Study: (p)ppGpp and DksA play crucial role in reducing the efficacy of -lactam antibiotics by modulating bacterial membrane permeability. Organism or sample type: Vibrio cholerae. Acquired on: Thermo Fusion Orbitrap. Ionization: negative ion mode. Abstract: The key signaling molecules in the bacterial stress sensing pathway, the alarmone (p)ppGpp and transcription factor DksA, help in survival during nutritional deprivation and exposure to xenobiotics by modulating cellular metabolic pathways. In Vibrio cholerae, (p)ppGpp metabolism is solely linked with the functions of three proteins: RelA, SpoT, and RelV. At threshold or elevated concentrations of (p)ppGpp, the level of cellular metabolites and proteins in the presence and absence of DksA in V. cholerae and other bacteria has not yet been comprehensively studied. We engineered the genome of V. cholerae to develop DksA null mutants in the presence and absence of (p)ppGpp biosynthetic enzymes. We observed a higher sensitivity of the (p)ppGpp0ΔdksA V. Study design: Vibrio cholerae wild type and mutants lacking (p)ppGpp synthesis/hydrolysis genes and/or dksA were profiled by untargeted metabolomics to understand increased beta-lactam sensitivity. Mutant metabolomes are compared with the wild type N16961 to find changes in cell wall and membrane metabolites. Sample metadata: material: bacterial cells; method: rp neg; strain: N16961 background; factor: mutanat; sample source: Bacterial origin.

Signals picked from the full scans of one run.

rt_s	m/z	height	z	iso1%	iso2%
201	208.9367	5.3e3	-	-	-
201	85.0293	3.7e3	-	-	-
201	181.9471	3.5e3	-	-	-
201	420.8688	3.4e3	-	-	-
201	325.9065	3.1e3	-	-	-
201	327.8774	2.7e3	-	-	-
203	207.9187	2.0e4	-	-	-
203	392.8684	6.3e3	-	-	-
203	437.8487	4.7e3	-	-	-
203	217.8501	4.5e3	-	-	-
203	231.1351	4.0e3	-	-	-
203	190.8883	3.8e3	-	-	-
203	574.7602	3.3e3	-	-	-
203	218.8760	3.3e3	-	-	-
203	336.8907	3.2e3	-	-	-
203	479.8688	2.8e3	-	-	-
203	222.8422	2.3e3	-	-	-
203	159.8600	2.3e3	-	-	-
205	371.9011	2.4e4	-	-	-
205	361.8725	5.5e3	-	-	-
205	384.8623	4.1e3	-	-	-
205	246.9654	3.8e3	-	-	-
205	393.8499	3.4e3	-	-	-
205	475.8374	3.1e3	-	-	-
207	199.8050	1.8e4	-	-	-
207	269.8452	6.9e3	-	-	-
207	169.8336	6.8e3	-	-	-
207	284.8384	6.0e3	-	-	-
207	350.9285	5.5e3	-	-	-
207	191.9298	4.1e3	-	-	-
207	194.8557	3.9e3	-	-	-
207	158.0458	3.9e3	-	-	-
207	556.8165	3.8e3	-	-	-
207	304.9139	3.5e3	-	-	-
207	689.1231	3.4e3	-	-	-
207	511.7924	3.4e3	-	-	-
207	111.0086	3.3e3	-	-	-
207	359.8713	3.2e3	-	-	-
207	341.9329	2.5e3	-	-	-
208	82.9717	3.0e4	-	-	-
208	102.0195	2.8e4	-	-	-
208	378.9187	9.6e3	-	-	-
208	306.9193	7.8e3	-	-	-
208	492.8057	4.8e3	-	-	-
208	95.0249	4.1e3	-	-	-
208	429.8598	3.3e3	-	-	-
208	118.9321	3.2e3	-	-	-
210	316.9481	2.3e4	-	-	-
210	265.9508	1.2e4	-	-	-
210	324.8809	6.2e3	-	-	-
210	401.9257	5.7e3	-	-	-
210	213.0041	5.7e3	-	-	-
210	396.8913	5.3e3	-	-	-
210	514.8935	4.9e3	-	-	-
210	389.0790	3.4e3	-	-	-
210	160.8926	3.1e3	-	-	-
210	363.8930	2.6e3	-	-	-
210	398.8867	2.6e3	-	-	-
212	375.8781	1.6e4	-	-	-
212	213.8732	5.3e3	-	-	-
212	269.9065	4.0e3	-	-	-
212	157.8629	4.0e3	-	-	-
212	360.8577	3.6e3	-	-	-
212	297.8618	3.2e3	-	-	-
214	367.0621	3.3e4	-	-	-
214	418.0596	1.6e4	-	-	-
214	325.8623	1.3e4	-	-	-
214	170.9441	4.2e3	-	-	-
215	117.0192	3.6e4	-	-	-
215	188.0564	1.6e4	-	-	-
215	170.0458	1.1e4	-	-	-
215	223.8395	7.8e3	-	-	-
215	181.9174	5.4e3	-	-	-
215	370.8864	5.3e3	-	-	-
215	327.8594	4.8e3	-	-	-
215	223.9021	4.2e3	-	-	-
215	261.8133	3.9e3	-	-	-
215	443.8315	3.4e3	-	-	-
215	316.8748	3.4e3	-	-	-
215	171.8317	2.5e3	-	-	-
217	263.0442	2.3e4	-	-	-
217	394.8910	1.1e4	-	-	-
217	700.0777	9.8e3	-	-	-
217	186.8976	4.6e3	-	-	-
217	220.8453	4.3e3	-	-	-
217	300.9024	3.7e3	-	-	-
217	74.0245	3.3e3	-	-	-
217	183.9131	3.1e3	-	-	-
219	115.9205	3.3e4	-	-	-
219	82.9717	3.2e4	-	-	-
219	91.0142	1.9e4	-	-	-
219	533.1740	1.5e4	-	-	-
219	310.9312	1.4e4	-	-	-
219	326.9036	1.3e4	-	-	-
219	113.0606	6.1e3	-	-	-
219	343.8938	6.0e3	-	-	-
219	211.9180	6.0e3	-	-	-
219	92.9278	5.9e3	-	-	-
219	294.9536	5.9e3	-	-	-
219	367.9067	5.1e3	-	-	-
219	197.8522	4.9e3	-	-	-
219	136.8923	4.1e3	-	-	-
219	387.8755	3.9e3	-	-	-
219	462.8787	3.9e3	-	-	-
219	201.8021	3.2e3	-	-	-
219	342.8251	2.7e3	-	-	-
221	191.9462	3.3e4	-	-	-
221	115.0399	2.3e4	-	-	-
221	298.0698	1.8e4	-	-	-
221	317.0992	1.4e4	-	-	-
221	333.9383	1.1e4	-	-	-
221	175.9686	9.4e3	-	-	-
221	439.8887	8.9e3	-	-	-
221	263.9556	5.3e3	-	-	-
221	452.9231	5.0e3	-	-	-
221	225.9267	4.5e3	-	-	-
221	216.9371	3.4e3	-	-	-
221	374.9066	3.1e3	-	-	-
223	378.0978	3.8e4	-	-	-
223	166.9243	6.2e3	-	-	-
223	304.9140	5.9e3	-	-	-
223	126.8808	4.9e3	-	-	-
223	387.1147	4.5e3	-	-	-
223	143.8650	4.3e3	-	-	-
223	140.0352	3.4e3	-	-	-
223	437.8314	3.2e3	-	-	-
223	176.9602	2.8e3	-	-	-
224	376.0666	1.9e4	-	-	-
224	157.0117	1.1e4	-	-	-
224	168.8362	9.5e3	-	-	-
224	172.8301	7.4e3	-	-	-
224	258.8191	6.7e3	-	-	-
224	231.9436	6.4e3	-	-	-
224	173.1182	5.3e3	-	-	-
224	192.9589	5.2e3	-	-	-
224	158.8466	4.7e3	-	-	-
224	201.1132	4.2e3	-	-	-
224	617.2254	3.4e3	-	-	-
224	292.8701	3.0e3	-	-	-
224	308.9163	2.9e3	-	-	-
226	115.0399	3.8e4	-	-	-
226	127.0399	2.2e4	-	-	-
226	535.6177	1.8e4	2	45	-
226	164.8360	1.8e4	-	-	-
226	289.9733	1.7e4	-	-	-
226	163.0400	1.5e4	-	-	-
226	281.0257	1.2e4	-	-	-
226	191.8550	1.0e4	-	-	-
226	546.6090	6.8e3	-	-	-
226	680.1009	6.2e3	-	-	-
226	283.9135	5.9e3	-	-	-
226	141.0192	4.2e3	-	-	-
226	195.8552	3.9e3	-	-	-
226	191.9317	3.7e3	-	-	-
226	240.9288	3.6e3	-	-	-
228	221.8425	3.4e4	-	-	-
228	217.1194	2.1e4	-	-	-
228	662.2167	1.2e4	-	-	-
228	238.9317	1.1e4	-	-	-
228	170.8708	1.0e4	-	-	-
228	384.9356	9.8e3	-	-	-
228	253.8269	5.9e3	-	-	-
228	114.9895	5.7e3	-	-	-
228	403.8787	5.4e3	-	-	-
228	286.9084	3.8e3	-	-	-
228	324.9428	3.8e3	-	-	-
228	463.8962	3.3e3	-	-	-
228	88.0119	3.1e3	-	-	-
228	173.0454	2.8e3	-	-	-
230	689.0881	2.3e4	1	26	-
230	238.1086	7.5e3	-	-	-
230	178.0873	6.1e3	-	-	-
230	179.0349	5.8e3	-	-	-
230	232.9148	5.6e3	-	-	-
230	257.9192	3.8e3	-	-	-
230	520.9105	3.8e3	-	-	-
230	112.0402	3.5e3	-	-	-
230	106.9435	3.2e3	-	-	-
230	127.0014	3.0e3	-	-	-
231	551.0823	2.2e4	2	34	-
231	127.0148	1.8e4	-	-	-
231	144.0665	1.2e4	-	-	-
231	199.0976	4.6e3	-	-	-
231	83.0500	3.0e3	-	-	-
231	126.0195	2.3e3	-	-	-
233	471.0359	1.2e4	-	-	-
235	68.9955	8.5e3	-	-	-
237	602.1570	3.4e4	-	-	-
237	265.9193	9.2e3	-	-	-
238	340.0431	3.8e4	-	-	-
238	412.0425	2.7e4	-	-	-
238	376.0665	1.2e4	-	-	-
238	342.0403	1.0e4	-	-	-
238	396.0650	9.9e3	-	-	-
238	593.1562	8.4e3	-	-	-
238	351.0684	8.2e3	-	-	-
240	655.1174	2.0e4	-	-	-
240	91.0132	1.2e4	-	-	-
240	90.9953	1.1e4	-	-	-
240	91.2343	5.3e3	-	-	-
